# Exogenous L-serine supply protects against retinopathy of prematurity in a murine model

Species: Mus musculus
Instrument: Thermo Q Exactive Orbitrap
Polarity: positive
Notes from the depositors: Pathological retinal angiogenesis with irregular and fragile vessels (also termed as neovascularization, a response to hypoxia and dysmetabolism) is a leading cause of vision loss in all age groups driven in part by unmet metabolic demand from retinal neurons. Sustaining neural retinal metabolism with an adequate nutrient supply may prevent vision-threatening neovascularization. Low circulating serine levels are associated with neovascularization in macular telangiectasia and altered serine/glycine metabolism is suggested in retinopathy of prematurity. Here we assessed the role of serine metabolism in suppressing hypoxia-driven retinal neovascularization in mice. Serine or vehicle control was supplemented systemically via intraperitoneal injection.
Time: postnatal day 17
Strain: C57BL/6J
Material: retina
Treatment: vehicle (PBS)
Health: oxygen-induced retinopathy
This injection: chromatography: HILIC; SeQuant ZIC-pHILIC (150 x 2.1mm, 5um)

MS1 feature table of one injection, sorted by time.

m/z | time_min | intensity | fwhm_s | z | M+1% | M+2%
253.957 | 5.66 | 3.0e4 | 13 | - | - | -
136.075 | 5.72 | 3.2e4 | 24 | - | - | -
148.096 | 5.75 | 1.8e5 | 19 | 1 | 6 | -
229.050 | 5.75 | 1.1e5 | 21 | 1 | 9 | -
150.034 | 5.75 | 8.7e4 | 21 | - | - | -
88.051 | 5.75 | 7.0e4 | 68 | - | - | -
281.047 | 5.75 | 4.6e4 | 21 | - | - | -
279.133 | 5.75 | 4.1e4 | 19 | - | - | -
190.050 | 5.75 | 2.9e4 | 21 | - | - | -
150.058 | 5.75 | 2.8e4 | 16 | - | - | -
263.037 | 5.75 | 2.8e4 | 19 | - | - | -
233.149 | 5.75 | 2.7e4 | 24 | - | - | -
224.091 | 5.75 | 2.4e4 | 24 | - | - | -
104.071 | 5.77 | 2.5e5 | 62 | - | - | -
119.994 | 5.79 | 2.2e5 | 20 | - | - | -
245.020 | 5.81 | 8.9e4 | 24 | - | - | -
239.001 | 5.81 | 5.7e4 | 25 | - | - | -
100.022 | 5.84 | 6.9e4 | 37 | - | - | -
384.930 | 5.84 | 2.7e4 | 12 | - | - | -
151.958 | 5.84 | 2.7e4 | 11 | - | - | -
137.058 | 5.88 | 2.4e5 | 5 | - | - | -
304.932 | 5.88 | 1.3e5 | 17 | - | - | -
102.055 | 5.88 | 4.9e4 | 14 | - | - | -
79.042 | 5.88 | 4.2e4 | 9 | - | - | -
193.108 | 5.88 | 3.1e4 | 25 | - | - | -
308.939 | 5.88 | 2.8e4 | 10 | - | - | -
224.957 | 5.88 | 2.5e4 | 14 | - | - | -
91.026 | 5.90 | 2.7e5 | 21 | - | - | -
136.090 | 5.90 | 2.1e5 | 6 | - | - | -
170.092 | 5.90 | 4.7e4 | 17 | - | - | -
119.086 | 5.90 | 4.1e4 | 115 | - | - | -
303.920 | 5.90 | 4.0e4 | 14 | - | - | -
145.014 | 5.90 | 3.7e4 | 15 | - | - | -
193.988 | 5.90 | 3.6e4 | 16 | - | - | -
204.122 | 5.92 | 1.4e5 | 24 | - | - | -
269.185 | 5.92 | 1.1e5 | 21 | - | - | -
306.941 | 5.92 | 6.9e4 | 19 | - | - | -
183.101 | 5.94 | 6.3e4 | 24 | - | - | -
154.097 | 5.94 | 3.4e4 | 25 | - | - | -
158.117 | 5.94 | 2.7e4 | 14 | - | - | -
151.061 | 5.96 | 7.4e4 | 17 | - | - | -
113.107 | 5.96 | 3.4e4 | 11 | - | - | -
133.998 | 5.96 | 3.2e4 | 19 | - | - | -
135.030 | 5.99 | 1.3e5 | 20 | - | - | -
136.032 | 5.99 | 9.0e4 | 12 | - | - | -
85.029 | 5.99 | 7.1e4 | 9 | - | - | -
268.342 | 5.99 | 6.4e4 | 11 | - | - | -
257.266 | 5.99 | 6.1e4 | 137 | - | - | -
88.466 | 5.99 | 4.4e4 | 12 | - | - | -
706.536 | 5.99 | 3.6e4 | 17 | - | - | -
71.013 | 5.99 | 3.5e4 | 9 | - | - | -
122.096 | 5.99 | 3.5e4 | 55 | - | - | -
172.152 | 5.99 | 3.3e4 | 22 | - | - | -
436.168 | 5.99 | 3.1e4 | 21 | - | - | -
179.103 | 5.99 | 3.0e4 | 17 | - | - | -
144.951 | 5.99 | 2.9e4 | 10 | - | - | -
78.364 | 5.99 | 2.8e4 | 24 | - | - | -
67.615 | 5.99 | 2.4e4 | 9 | - | - | -
270.103 | 6.01 | 1.8e5 | 21 | - | - | -
290.085 | 6.01 | 1.7e5 | 18 | - | - | -
136.023 | 6.01 | 1.3e5 | 21 | - | - | -
160.061 | 6.01 | 7.2e4 | 18 | - | - | -
371.080 | 6.01 | 5.8e4 | 16 | - | - | -
221.961 | 6.01 | 5.4e4 | 21 | - | - | -
462.198 | 6.01 | 4.0e4 | 23 | - | - | -
267.796 | 6.01 | 3.6e4 | 16 | - | - | -
629.108 | 6.01 | 3.4e4 | 18 | - | - | -
312.129 | 6.01 | 3.3e4 | 5 | - | - | -
78.334 | 6.01 | 2.9e4 | 22 | - | - | -
450.054 | 6.01 | 2.9e4 | 10 | - | - | -
187.170 | 6.01 | 2.9e4 | 17 | - | - | -
92.659 | 6.01 | 2.6e4 | 21 | - | - | -
122.023 | 6.01 | 2.5e4 | 21 | - | - | -
86.159 | 6.01 | 2.5e4 | 11 | - | - | -
91.205 | 6.01 | 2.5e4 | 21 | - | - | -
372.077 | 6.03 | 1.9e5 | 23 | - | - | -
332.023 | 6.03 | 9.2e4 | 21 | - | - | -
266.900 | 6.03 | 6.2e4 | 15 | - | - | -
269.313 | 6.03 | 5.8e4 | 17 | - | - | -
84.738 | 6.03 | 5.6e4 | 5 | - | - | -
414.124 | 6.03 | 4.7e4 | 20 | - | - | -
905.904 | 6.03 | 4.3e4 | 21 | - | - | -
575.062 | 6.03 | 4.2e4 | 7 | - | - | -
418.047 | 6.03 | 4.1e4 | 22 | - | - | -
141.138 | 6.03 | 4.1e4 | 53 | - | - | -
157.275 | 6.03 | 4.0e4 | 18 | - | - | -
100.656 | 6.03 | 3.7e4 | 7 | - | - | -
84.214 | 6.03 | 3.5e4 | 16 | - | - | -
684.368 | 6.03 | 3.4e4 | 10 | - | - | -
69.901 | 6.03 | 3.3e4 | 23 | - | - | -
67.151 | 6.03 | 3.2e4 | 20 | - | - | -
86.822 | 6.03 | 2.9e4 | 11 | - | - | -
87.268 | 6.03 | 2.9e4 | 10 | - | - | -
78.366 | 6.03 | 2.7e4 | 20 | - | - | -
144.102 | 6.03 | 2.7e4 | 21 | - | - | -
86.379 | 6.03 | 2.6e4 | 13 | - | - | -
88.399 | 6.03 | 2.6e4 | 18 | - | - | -
136.033 | 6.05 | 2.5e5 | 9 | - | - | -
246.101 | 6.05 | 7.7e4 | 10 | - | - | -
370.117 | 6.05 | 6.8e4 | 16 | - | - | -
187.096 | 6.05 | 6.5e4 | 17 | - | - | -
88.466 | 6.05 | 5.0e4 | 12 | - | - | -
165.113 | 6.05 | 4.6e4 | 111 | - | - | -
93.041 | 6.05 | 3.1e4 | 15 | - | - | -
82.954 | 6.05 | 2.5e4 | 14 | - | - | -
78.365 | 6.07 | 6.1e4 | 20 | - | - | -
94.040 | 6.07 | 4.7e4 | 19 | - | - | -
140.029 | 6.07 | 4.1e4 | 20 | - | - | -
69.899 | 6.07 | 3.7e4 | 22 | - | - | -
84.081 | 6.07 | 2.7e4 | 134 | - | - | -
87.718 | 6.07 | 2.4e4 | 12 | - | - | -
226.476 | 6.07 | 2.4e4 | 20 | - | - | -
388.127 | 6.09 | 2.2e5 | 21 | - | - | -
330.025 | 6.09 | 2.0e5 | 20 | - | - | -
435.164 | 6.09 | 1.7e5 | 23 | - | - | -
271.110 | 6.09 | 1.4e5 | 17 | - | - | -
124.039 | 6.09 | 8.1e4 | 18 | - | - | -
84.739 | 6.09 | 6.9e4 | 10 | - | - | -
272.096 | 6.09 | 6.5e4 | 11 | - | - | -
123.091 | 6.09 | 5.7e4 | 125 | - | - | -
269.323 | 6.09 | 5.4e4 | 22 | - | - | -
154.122 | 6.09 | 5.4e4 | 35 | - | - | -
100.655 | 6.09 | 4.5e4 | 14 | - | - | -
294.099 | 6.09 | 4.3e4 | 17 | - | - | -
75.056 | 6.09 | 4.2e4 | 22 | - | - | -
93.045 | 6.09 | 4.2e4 | 21 | - | - | -
157.273 | 6.09 | 4.2e4 | 22 | - | - | -
115.547 | 6.09 | 4.1e4 | 17 | - | - | -
353.868 | 6.09 | 3.9e4 | 26 | - | - | -
78.334 | 6.09 | 3.5e4 | 18 | - | - | -
187.169 | 6.09 | 3.5e4 | 11 | - | - | -
67.615 | 6.09 | 3.5e4 | 16 | - | - | -
69.900 | 6.09 | 3.3e4 | 21 | - | - | -
303.216 | 6.09 | 2.9e4 | 16 | - | - | -
84.573 | 6.09 | 2.6e4 | 21 | - | - | -
83.371 | 6.09 | 2.5e4 | 9 | - | - | -
178.071 | 6.11 | 1.0e5 | 20 | - | - | -
346.080 | 6.11 | 9.1e4 | 22 | - | - | -
246.238 | 6.11 | 9.1e4 | 16 | - | - | -
69.900 | 6.11 | 5.9e4 | 17 | - | - | -
834.599 | 6.11 | 5.6e4 | 22 | - | - | -
135.053 | 6.11 | 5.5e4 | 15 | - | - | -
88.467 | 6.11 | 5.3e4 | 13 | - | - | -
115.548 | 6.11 | 4.8e4 | 12 | - | - | -
73.029 | 6.11 | 4.7e4 | 12 | - | - | -
420.331 | 6.11 | 4.5e4 | 34 | - | - | -
137.045 | 6.11 | 4.5e4 | 37 | - | - | -
353.873 | 6.11 | 3.9e4 | 16 | - | - | -
78.366 | 6.11 | 3.8e4 | 22 | - | - | -
279.600 | 6.11 | 3.5e4 | 20 | - | - | -
206.066 | 6.11 | 2.8e4 | 30 | - | - | -
100.610 | 6.11 | 2.7e4 | 12 | - | - | -
82.129 | 6.11 | 2.6e4 | 16 | - | - | -
69.874 | 6.11 | 2.5e4 | 18 | - | - | -
69.034 | 6.11 | 2.4e4 | 13 | - | - | -
109.051 | 6.13 | 9.6e4 | 21 | - | - | -
164.055 | 6.13 | 5.5e4 | 20 | - | - | -
78.364 | 6.13 | 5.4e4 | 9 | - | - | -
134.008 | 6.13 | 5.0e4 | 20 | - | - | -
118.066 | 6.13 | 4.9e4 | 18 | - | - | -
194.153 | 6.13 | 4.3e4 | 37 | - | - | -
482.150 | 6.13 | 4.0e4 | 20 | - | - | -
629.099 | 6.13 | 3.6e4 | 20 | - | - | -
115.548 | 6.13 | 3.1e4 | 22 | - | - | -
684.357 | 6.13 | 2.9e4 | 7 | - | - | -
187.126 | 6.13 | 2.8e4 | 26 | - | - | -
267.865 | 6.13 | 2.6e4 | 16 | - | - | -
91.686 | 6.13 | 2.6e4 | 21 | - | - | -
115.493 | 6.13 | 2.6e4 | 20 | - | - | -
186.185 | 6.13 | 2.5e4 | 11 | - | - | -
103.955 | 6.15 | 1.5e5 | 33 | - | - | -
85.029 | 6.15 | 1.1e5 | 16 | - | - | -
269.025 | 6.15 | 9.2e4 | 11 | - | - | -
91.029 | 6.15 | 7.7e4 | 154 | - | - | -
266.891 | 6.15 | 6.2e4 | 25 | - | - | -
285.297 | 6.15 | 4.2e4 | 11 | - | - | -
134.010 | 6.15 | 3.4e4 | 17 | - | - | -
84.739 | 6.15 | 2.5e4 | 11 | - | - | -
302.195 | 6.17 | 1.3e5 | 26 | - | - | -
575.046 | 6.17 | 3.4e4 | 8 | - | - | -
100.656 | 6.17 | 3.4e4 | 23 | - | - | -
347.242 | 6.17 | 2.6e4 | 62 | - | - | -
121.040 | 6.21 | 1.9e5 | 18 | - | - | -
139.050 | 6.21 | 1.2e5 | 21 | - | - | -
329.004 | 6.21 | 4.5e4 | 77 | - | - | -
194.885 | 6.21 | 3.2e4 | 92 | - | - | -
236.915 | 6.21 | 2.7e4 | 92 | - | - | -
111.055 | 6.23 | 1.6e5 | 47 | - | - | -
83.061 | 6.23 | 9.4e4 | 44 | - | - | -
298.114 | 6.23 | 5.1e4 | 15 | - | - | -
75.100 | 6.23 | 4.6e4 | 32 | - | - | -
242.006 | 6.23 | 3.1e4 | 16 | - | - | -
126.022 | 6.27 | 1.3e5 | 19 | - | - | -
198.042 | 6.27 | 6.7e4 | 17 | - | - | -
192.887 | 6.27 | 3.4e4 | 102 | - | - | -
211.996 | 6.29 | 5.2e4 | 20 | - | - | -
168.032 | 6.29 | 4.5e4 | 18 | - | - | -
190.014 | 6.29 | 4.4e4 | 8 | - | - | -
192.014 | 6.31 | 1.1e5 | 17 | - | - | -
227.970 | 6.31 | 3.2e4 | 12 | - | - | -
145.985 | 6.33 | 1.7e5 | 110 | - | - | -
304.211 | 6.33 | 4.4e4 | 30 | - | - | -
144.951 | 6.33 | 3.3e4 | 8 | - | - | -
190.060 | 6.33 | 3.2e4 | 143 | - | - | -
202.014 | 6.33 | 2.9e4 | 13 | - | - | -
268.183 | 6.35 | 1.6e5 | 7 | - | - | -
237.910 | 6.35 | 1.0e5 | 100 | - | - | -
229.154 | 6.35 | 9.4e4 | 25 | - | - | -
209.041 | 6.35 | 8.6e4 | 15 | - | - | -
166.020 | 6.35 | 2.8e4 | 101 | - | - | -
220.177 | 6.38 | 1.3e5 | 7 | 1 | 11 | -
257.112 | 6.38 | 6.4e4 | 17 | - | - | -
220.060 | 6.38 | 6.2e4 | 7 | - | - | -
114.055 | 6.38 | 5.0e4 | 25 | - | - | -
178.053 | 6.38 | 4.2e4 | 21 | - | - | -
156.101 | 6.38 | 3.0e4 | 14 | - | - | -
338.340 | 6.40 | 6.1e4 | 126 | 1 | 27 | -
123.964 | 6.40 | 4.6e4 | 82 | - | - | -
145.013 | 6.40 | 4.4e4 | 26 | - | - | -
170.081 | 6.40 | 4.1e4 | 26 | - | - | -
103.955 | 6.42 | 1.5e5 | 7 | - | - | -
90.055 | 6.42 | 1.2e5 | 18 | - | - | -
264.081 | 6.42 | 2.4e4 | 13 | - | - | -
220.175 | 6.44 | 1.1e5 | 21 | 1 | 13 | -
221.114 | 6.47 | 5.4e4 | 23 | - | - | -
182.048 | 6.47 | 5.0e4 | 28 | - | - | -
130.185 | 6.49 | 1.4e5 | 8 | - | - | -
105.954 | 6.49 | 6.7e4 | 47 | - | - | -
185.099 | 6.49 | 3.8e4 | 21 | - | - | -
144.950 | 6.51 | 4.2e4 | 63 | - | - | -
298.094 | 6.51 | 2.4e4 | 14 | - | - | -
220.058 | 6.53 | 1.3e5 | 14 | - | - | -
461.209 | 6.53 | 6.8e4 | 18 | 1 | 22 | -
174.112 | 6.53 | 3.8e4 | 23 | - | - | -
276.125 | 6.53 | 3.1e4 | 14 | - | - | -
242.031 | 6.53 | 3.0e4 | 18 | - | - | -
234.917 | 6.53 | 2.7e4 | 90 | - | - | -
346.072 | 6.53 | 2.5e4 | 22 | - | - | -
324.090 | 6.55 | 4.1e4 | 22 | - | - | -
131.156 | 6.57 | 1.5e5 | 18 | 1 | 13 | -
271.091 | 6.57 | 1.3e5 | 17 | - | - | -
222.121 | 6.57 | 1.3e5 | 22 | - | - | -
124.076 | 6.57 | 4.8e4 | 21 | - | - | -
188.164 | 6.57 | 4.7e4 | 18 | - | - | -
222.124 | 6.57 | 4.2e4 | 22 | - | - | -
221.961 | 6.57 | 2.6e4 | 18 | - | - | -
136.091 | 6.59 | 1.8e5 | 10 | - | - | -
103.955 | 6.59 | 1.3e5 | 12 | - | - | -
145.014 | 6.59 | 3.7e4 | 32 | - | - | -
244.153 | 6.61 | 9.5e4 | 20 | 1 | 20 | -
252.053 | 6.61 | 4.3e4 | 20 | - | - | -
152.056 | 6.64 | 4.9e4 | 41 | - | - | -
131.189 | 6.64 | 4.5e4 | 12 | - | - | -
78.365 | 6.64 | 3.4e4 | 8 | - | - | -
90.055 | 6.66 | 1.7e5 | 21 | - | - | -
105.954 | 6.66 | 5.4e4 | 9 | - | - | -
217.154 | 6.66 | 3.1e4 | 68 | - | - | -
120.048 | 6.66 | 2.6e4 | 63 | - | - | -
245.076 | 6.68 | 1.7e5 | 15 | 1 | 11 | -
245.149 | 6.68 | 5.1e4 | 49 | 1 | 19 | -
289.040 | 6.68 | 3.2e4 | 22 | - | - | -
449.009 | 6.68 | 3.0e4 | 14 | - | - | -
293.073 | 6.68 | 2.8e4 | 13 | - | - | -
267.058 | 6.70 | 2.3e5 | 14 | 1 | 12 | -
137.045 | 6.70 | 1.7e5 | 19 | - | - | -
314.090 | 6.70 | 7.4e4 | 18 | 1 | 11 | -
72.081 | 6.70 | 6.4e4 | 90 | - | - | -
96.008 | 6.70 | 3.4e4 | 17 | - | - | -
242.112 | 6.70 | 3.2e4 | 14 | - | - | -
149.045 | 6.70 | 2.8e4 | 13 | - | - | -
533.109 | 6.70 | 2.6e4 | 14 | - | - | -
269.160 | 6.70 | 2.4e4 | 32 | - | - | -
130.186 | 6.72 | 2.3e5 | 10 | - | - | -
142.086 | 6.72 | 5.9e4 | 22 | - | - | -
172.096 | 6.72 | 5.8e4 | 51 | - | - | -
200.091 | 6.72 | 4.6e4 | 23 | - | - | -
371.031 | 6.72 | 2.8e4 | 17 | - | - | -
103.955 | 6.74 | 1.3e5 | 8 | - | - | -
387.082 | 6.74 | 2.8e4 | 14 | - | - | -
283.032 | 6.74 | 2.8e4 | 18 | - | - | -
281.047 | 6.78 | 1.1e5 | 24 | - | - | -
239.000 | 6.78 | 7.6e4 | 41 | - | - | -
164.037 | 6.78 | 3.0e4 | 19 | - | - | -
235.060 | 6.78 | 2.5e4 | 27 | - | - | -
130.132 | 6.81 | 2.3e5 | 5 | - | - | -
349.073 | 6.81 | 6.8e4 | 36 | - | - | -
118.086 | 6.81 | 2.7e4 | 28 | - | - | -
307.026 | 6.81 | 2.5e4 | 35 | - | - | -
297.021 | 6.81 | 2.4e4 | 28 | - | - | -
248.063 | 6.81 | 2.4e4 | 15 | - | - | -
305.014 | 6.81 | 2.4e4 | 18 | - | - | -
160.096 | 6.85 | 5.3e4 | 23 | - | - | -
189.123 | 6.87 | 2.0e5 | 52 | - | - | -
130.132 | 6.87 | 1.6e5 | 8 | - | - | -
150.055 | 6.87 | 1.5e5 | 18 | - | - | -
197.988 | 6.87 | 1.4e5 | 35 | - | - | -
132.065 | 6.87 | 1.3e5 | 24 | - | - | -
168.065 | 6.87 | 1.2e5 | 19 | 1 | 11 | -
226.081 | 6.87 | 1.2e5 | 17 | 1 | 12 | -
330.059 | 6.87 | 1.0e5 | 22 | 1 | 26 | -
223.044 | 6.87 | 9.7e4 | 34 | - | - | -
298.113 | 6.87 | 8.7e4 | 18 | - | - | -
88.051 | 6.87 | 6.3e4 | 83 | - | - | -
263.037 | 6.87 | 4.7e4 | 27 | - | - | -
190.050 | 6.87 | 4.5e4 | 37 | - | - | -
229.049 | 6.89 | 1.7e5 | 19 | - | - | -
146.027 | 6.89 | 3.2e4 | 19 | - | - | -
361.138 | 6.89 | 3.1e4 | 30 | - | - | -
174.972 | 6.89 | 2.4e4 | 18 | - | - | -
175.042 | 6.93 | 8.2e4 | 19 | - | - | -
335.058 | 6.93 | 5.2e4 | 12 | - | - | -
374.105 | 6.93 | 3.7e4 | 17 | - | - | -
249.023 | 6.93 | 2.8e4 | 69 | - | - | -
388.998 | 6.93 | 2.6e4 | 12 | - | - | -
240.035 | 6.93 | 2.6e4 | 21 | - | - | -
120.011 | 6.96 | 2.1e5 | 74 | - | - | -
137.016 | 6.96 | 1.6e5 | 7 | - | - | -
85.029 | 6.96 | 1.3e5 | 9 | - | - | -
196.063 | 6.96 | 4.9e4 | 17 | - | - | -
199.008 | 6.96 | 3.7e4 | 50 | - | - | -
103.955 | 7.00 | 1.2e5 | 25 | - | - | -
240.101 | 7.00 | 1.2e5 | 18 | 1 | 19 | -
232.091 | 7.00 | 8.5e4 | 9 | - | - | -
413.122 | 7.00 | 8.0e4 | 22 | 1 | 29 | -
100.040 | 7.00 | 2.4e4 | 23 | - | - | -
105.954 | 7.02 | 6.2e4 | 40 | - | - | -
160.024 | 7.04 | 7.3e4 | 18 | - | - | -
182.030 | 7.04 | 5.0e4 | 14 | - | - | -
78.364 | 7.04 | 3.3e4 | 8 | - | - | -
137.491 | 7.04 | 2.7e4 | 5 | - | - | -
137.157 | 7.04 | 2.6e4 | 20 | - | - | -
240.108 | 7.06 | 9.7e4 | 15 | - | - | -
144.065 | 7.06 | 8.7e4 | 18 | - | - | -
138.021 | 7.06 | 6.5e4 | 9 | - | - | -
136.605 | 7.06 | 4.2e4 | 16 | - | - | -
120.065 | 7.06 | 4.2e4 | 14 | - | - | -
137.487 | 7.06 | 4.0e4 | 16 | - | - | -
144.950 | 7.06 | 3.9e4 | 15 | - | - | -
84.739 | 7.06 | 3.9e4 | 9 | - | - | -
328.926 | 7.06 | 3.8e4 | 18 | - | - | -
330.924 | 7.06 | 3.2e4 | 17 | - | - | -
100.655 | 7.06 | 2.8e4 | 13 | - | - | -
828.114 | 7.06 | 2.7e4 | 6 | - | - | -
137.067 | 7.06 | 2.5e4 | 15 | - | - | -
239.993 | 7.09 | 2.0e5 | 17 | - | - | -
94.040 | 7.09 | 1.7e5 | 16 | - | - | -
241.991 | 7.09 | 9.9e4 | 16 | - | - | -
173.080 | 7.09 | 6.9e4 | 23 | - | - | -
120.019 | 7.09 | 6.7e4 | 16 | - | - | -
144.102 | 7.09 | 6.1e4 | 17 | - | - | -
138.029 | 7.09 | 4.7e4 | 16 | - | - | -
69.900 | 7.09 | 3.2e4 | 16 | - | - | -
186.075 | 7.09 | 3.2e4 | 14 | - | - | -
362.085 | 7.09 | 3.1e4 | 11 | - | - | -
78.334 | 7.09 | 2.9e4 | 26 | - | - | -
89.108 | 7.09 | 2.4e4 | 14 | - | - | -
435.136 | 7.09 | 2.4e4 | 23 | - | - | -
128.070 | 7.11 | 1.0e5 | 88 | - | - | -
162.075 | 7.11 | 8.3e4 | 18 | - | - | -
136.602 | 7.11 | 7.0e4 | 12 | - | - | -
137.490 | 7.11 | 6.1e4 | 5 | - | - | -
335.005 | 7.11 | 4.4e4 | 15 | - | - | -
69.899 | 7.11 | 3.1e4 | 18 | - | - | -
364.268 | 7.11 | 2.5e4 | 20 | - | - | -
905.910 | 7.11 | 2.5e4 | 27 | - | - | -
175.998 | 7.11 | 2.4e4 | 17 | - | - | -
146.947 | 7.11 | 2.4e4 | 66 | - | - | -
85.029 | 7.13 | 2.3e5 | 17 | - | - | -
181.009 | 7.13 | 8.3e4 | 14 | - | - | -
233.150 | 7.13 | 6.9e4 | 13 | - | - | -
100.656 | 7.13 | 3.3e4 | 18 | - | - | -
196.983 | 7.13 | 3.2e4 | 13 | - | - | -
462.195 | 7.13 | 3.1e4 | 14 | - | - | -
187.170 | 7.13 | 2.6e4 | 21 | - | - | -
157.275 | 7.13 | 2.5e4 | 27 | - | - | -
182.103 | 7.15 | 2.3e5 | 17 | - | - | -
115.063 | 7.15 | 1.4e5 | 14 | - | - | -
176.037 | 7.15 | 6.1e4 | 14 | - | - | -
221.962 | 7.15 | 4.8e4 | 13 | - | - | -
78.365 | 7.15 | 4.4e4 | 12 | - | - | -
72.045 | 7.15 | 4.1e4 | 8 | - | - | -
69.900 | 7.15 | 3.9e4 | 10 | - | - | -
88.467 | 7.15 | 3.9e4 | 22 | - | - | -
186.112 | 7.15 | 3.8e4 | 12 | - | - | -
88.466 | 7.15 | 3.8e4 | 13 | - | - | -
115.547 | 7.15 | 3.5e4 | 15 | - | - | -
134.010 | 7.15 | 3.3e4 | 25 | - | - | -
353.867 | 7.15 | 3.2e4 | 14 | - | - | -
629.103 | 7.15 | 3.1e4 | 22 | - | - | -
157.273 | 7.15 | 2.7e4 | 15 | - | - | -
114.044 | 7.17 | 1.8e5 | 6 | - | - | -
158.991 | 7.17 | 6.4e4 | 17 | - | - | -
311.039 | 7.17 | 5.6e4 | 14 | - | - | -
78.366 | 7.17 | 4.2e4 | 12 | - | - | -
204.043 | 7.17 | 3.4e4 | 53 | - | - | -
419.314 | 7.17 | 3.2e4 | 13 | - | - | -
115.549 | 7.17 | 2.5e4 | 18 | - | - | -
100.657 | 7.17 | 2.4e4 | 18 | - | - | -
132.065 | 7.19 | 2.2e5 | 17 | - | - | -
176.999 | 7.19 | 1.2e5 | 18 | - | - | -
